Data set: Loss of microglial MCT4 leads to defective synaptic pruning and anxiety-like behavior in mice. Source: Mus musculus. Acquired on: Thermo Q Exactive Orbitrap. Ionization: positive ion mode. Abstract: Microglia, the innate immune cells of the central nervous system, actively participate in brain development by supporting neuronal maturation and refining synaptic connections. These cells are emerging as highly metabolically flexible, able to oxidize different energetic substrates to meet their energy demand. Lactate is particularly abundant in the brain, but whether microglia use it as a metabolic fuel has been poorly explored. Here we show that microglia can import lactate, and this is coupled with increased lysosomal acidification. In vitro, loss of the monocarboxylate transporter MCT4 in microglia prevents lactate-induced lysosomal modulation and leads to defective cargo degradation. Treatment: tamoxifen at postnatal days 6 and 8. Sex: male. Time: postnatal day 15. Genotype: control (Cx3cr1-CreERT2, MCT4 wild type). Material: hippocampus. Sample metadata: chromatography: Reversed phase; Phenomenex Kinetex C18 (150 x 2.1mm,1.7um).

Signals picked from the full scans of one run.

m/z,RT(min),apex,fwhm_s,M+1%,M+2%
828.552,3.77,7.8e4,1,-,-
834.600,3.77,7.7e4,1,-,-
84.508,3.77,7.3e4,1,-,-
522.356,3.77,7.0e4,1,-,-
480.308,3.77,4.9e4,1,-,-
729.591,3.77,4.8e4,1,-,-
132.003,3.77,5.6e5,1,-,-
194.118,3.77,3.6e5,1,-,-
81.045,3.77,3.6e5,12,-,-
118.086,3.77,1.7e5,1,-,-
120.102,3.77,8.8e4,1,-,-
127.087,3.77,8.7e4,1,-,-
354.932,3.77,7.0e4,1,-,-
213.142,3.77,4.5e4,1,-,-
236.907,3.78,5.8e5,1,-,-
250.973,3.78,2.2e5,2,-,-
88.076,3.78,1.8e5,1,-,-
433.819,3.78,5.8e5,2,-,-
400.845,3.78,5.8e5,2,-,-
176.144,3.78,3.9e5,3,-,-
219.033,3.78,3.7e5,2,-,-
145.980,3.78,3.2e5,4,-,-
501.806,3.78,2.7e5,2,-,-
68.495,3.78,2.6e5,2,-,-
67.996,3.78,2.5e5,4,-,-
474.846,3.78,2.5e5,3,-,-
179.025,3.78,2.0e5,2,-,-
111.092,3.78,1.9e5,2,-,-
96.972,3.78,1.9e5,2,-,-
432.822,3.78,1.8e5,1,-,-
414.254,3.78,1.7e5,2,-,-
148.112,3.78,1.4e5,2,-,-
359.819,3.79,6.0e5,2,-,-
161.995,3.79,5.9e5,3,-,-
114.558,3.79,3.2e5,5,-,-
178.006,3.79,1.2e5,2,-,-
105.954,3.79,5.8e5,2,-,-
135.992,3.79,5.7e5,4,-,-
98.961,3.79,5.5e5,4,-,-
129.959,3.79,5.5e5,4,-,-
172.976,3.79,5.3e5,2,-,-
417.847,3.79,5.1e5,3,-,-
72.937,3.79,5.1e5,2,-,-
334.912,3.79,4.6e5,1,-,-
185.008,3.79,4.1e5,4,-,-
115.964,3.79,4.0e5,2,-,-
175.501,3.79,3.7e5,4,-,-
461.871,3.79,3.7e5,1,-,-
188.979,3.79,3.6e5,4,-,-
94.545,3.79,3.6e5,4,-,-
505.749,3.79,3.3e5,2,-,-
563.777,3.79,3.1e5,2,-,-
117.028,3.79,3.1e5,3,-,-
70.493,3.79,2.9e5,2,-,-
189.490,3.79,2.8e5,6,-,-
95.973,3.79,2.8e5,3,-,-
126.956,3.79,2.8e5,4,-,-
99.959,3.79,2.8e5,3,-,-
155.974,3.79,2.5e5,5,-,-
166.999,3.79,2.4e5,4,-,-
206.014,3.79,2.4e5,3,-,-
113.519,3.79,2.2e5,3,-,-
184.018,3.79,2.1e5,4,-,-
100.511,3.79,1.8e5,6,-,-
421.265,3.79,1.7e5,2,-,-
316.936,3.79,1.6e5,3,-,-
274.914,3.79,1.6e5,2,-,-
332.911,3.80,5.0e5,3,-,-
178.027,3.80,4.9e5,2,-,-
127.967,3.80,4.6e5,3,-,-
405.824,3.80,4.1e5,3,-,-
169.006,3.80,4.1e5,4,-,-
428.269,3.80,3.7e5,4,-,-
305.899,3.80,3.7e5,4,-,-
167.982,3.80,3.6e5,5,-,-
300.920,3.80,3.2e5,3,-,-
407.249,3.80,3.2e5,3,-,-
230.890,3.80,3.0e5,3,-,-
431.250,3.80,2.6e5,4,-,-
298.274,3.80,2.5e5,3,-,-
341.924,3.80,2.4e5,7,-,-
392.259,3.80,2.3e5,4,-,-
466.706,3.80,2.3e5,2,-,-
339.904,3.80,2.3e5,4,-,-
142.960,3.80,2.1e5,4,-,-
501.235,3.80,2.1e5,2,-,-
242.022,3.80,2.1e5,4,-,-
69.495,3.80,1.9e5,6,-,-
197.014,3.80,1.9e5,3,-,-
164.991,3.80,1.9e5,3,-,-
444.763,3.80,1.9e5,3,-,-
195.512,3.80,1.7e5,3,-,-
246.862,3.81,5.5e5,3,-,-
296.147,3.81,4.6e5,5,-,-
106.029,3.81,2.3e5,5,-,-
234.460,3.81,2.3e5,2,-,-
191.015,3.81,1.6e5,5,-,-
288.641,3.81,1.6e5,6,-,-
175.492,3.81,4.2e5,4,-,-
123.545,3.81,4.0e5,5,-,-
113.036,3.81,3.5e5,2,-,-
431.755,3.81,3.1e5,4,52,-
143.061,3.81,2.6e5,3,-,-
176.498,3.81,2.2e5,4,-,-
95.060,3.81,2.2e5,8,-,-
401.246,3.81,2.1e5,4,-,-
104.532,3.81,2.0e5,6,-,-
73.532,3.81,1.7e5,7,-,-
69.994,3.81,1.7e5,7,-,-
68.992,3.81,1.5e5,2,-,-
82.022,3.82,5.7e5,4,-,-
200.013,3.82,3.7e5,7,-,-
99.011,3.82,3.5e5,4,-,-
174.002,3.82,3.3e5,3,-,-
415.261,3.82,3.2e5,4,61,-
116.015,3.82,3.2e5,5,-,-
410.762,3.82,3.0e5,4,-,-
183.982,3.82,3.0e5,5,-,-
83.517,3.82,2.7e5,4,-,-
126.006,3.82,2.1e5,5,-,-
422.762,3.82,2.1e5,4,-,-
269.921,3.82,2.0e5,3,-,-
100.932,3.82,1.4e5,5,-,-
80.050,3.82,1.3e5,10,-,-
171.006,3.82,5.9e5,6,-,-
408.759,3.82,5.5e5,2,-,-
119.523,3.82,4.8e5,2,-,-
430.748,3.82,4.2e5,5,-,-
420.763,3.82,3.7e5,5,-,-
406.747,3.82,3.5e5,4,-,-
94.547,3.82,3.0e5,4,-,-
131.553,3.82,2.9e5,3,-,-
89.011,3.82,2.8e5,2,-,-
478.329,3.82,2.4e5,4,-,-
165.991,3.82,2.4e5,4,-,-
336.910,3.82,2.1e5,3,-,-
237.020,3.82,1.9e5,5,-,-
126.542,3.82,1.9e5,4,-,-
277.860,3.82,1.9e5,4,-,-
213.011,3.82,1.8e5,3,-,-
161.495,3.82,1.6e5,5,-,-
92.522,3.82,1.5e5,5,-,-
413.780,3.82,1.4e5,3,-,-
409.257,3.82,1.3e5,2,-,-
115.979,3.82,1.3e5,3,-,-
163.491,3.83,4.6e5,4,-,-
299.633,3.83,4.3e5,2,-,-
302.914,3.83,4.2e5,6,-,-
321.885,3.83,3.0e5,2,-,-
157.029,3.83,1.8e5,5,-,-
290.610,3.83,1.5e5,4,-,-
143.011,3.83,6.0e5,8,-,-
72.937,3.83,5.6e5,2,-,-
190.979,3.83,5.6e5,4,-,-
133.033,3.83,5.1e5,3,-,-
140.952,3.83,5.0e5,5,-,-
385.754,3.83,4.0e5,4,-,-
310.162,3.83,3.1e5,4,-,-
316.891,3.83,3.1e5,4,-,-
296.971,3.83,2.7e5,3,-,-
192.022,3.83,2.7e5,4,-,-
200.019,3.83,2.4e5,6,-,-
103.034,3.83,2.2e5,4,-,-
89.002,3.83,2.0e5,6,-,-
411.264,3.83,1.9e5,4,-,-
131.022,3.83,1.8e5,4,-,-
89.502,3.83,1.8e5,5,-,-
125.530,3.83,1.6e5,10,-,-
119.037,3.83,1.6e5,3,-,-
211.010,3.83,1.3e5,2,-,-
133.927,3.83,1.3e5,4,-,-
249.939,3.83,1.3e5,5,-,-
216.981,3.84,5.4e5,5,-,-
209.043,3.84,5.1e5,5,-,-
185.023,3.84,4.9e5,3,-,-
165.983,3.84,4.9e5,11,-,-
211.988,3.84,4.6e5,3,-,-
115.964,3.84,4.6e5,3,-,-
115.016,3.84,4.6e5,5,-,-
131.930,3.84,4.2e5,5,-,-
70.013,3.84,3.7e5,6,-,-
103.037,3.84,3.6e5,6,-,-
141.014,3.84,2.8e5,3,-,-
162.472,3.84,2.7e5,4,-,-
160.984,3.84,2.7e5,11,-,-
133.993,3.84,2.5e5,7,-,-
117.960,3.84,2.4e5,6,-,-
275.938,3.84,2.4e5,8,-,-
140.015,3.84,2.2e5,7,-,-
313.929,3.84,2.0e5,6,-,-
198.011,3.84,2.0e5,3,-,-
162.984,3.84,1.9e5,4,-,-
125.045,3.84,1.8e5,2,-,-
304.911,3.84,1.8e5,4,-,-
193.007,3.84,1.7e5,2,-,-
176.953,3.84,1.6e5,2,-,-
308.858,3.84,1.5e5,3,-,-
173.957,3.84,1.3e5,5,-,-
171.959,3.84,1.1e5,2,-,-
77.999,3.84,5.3e5,9,-,-
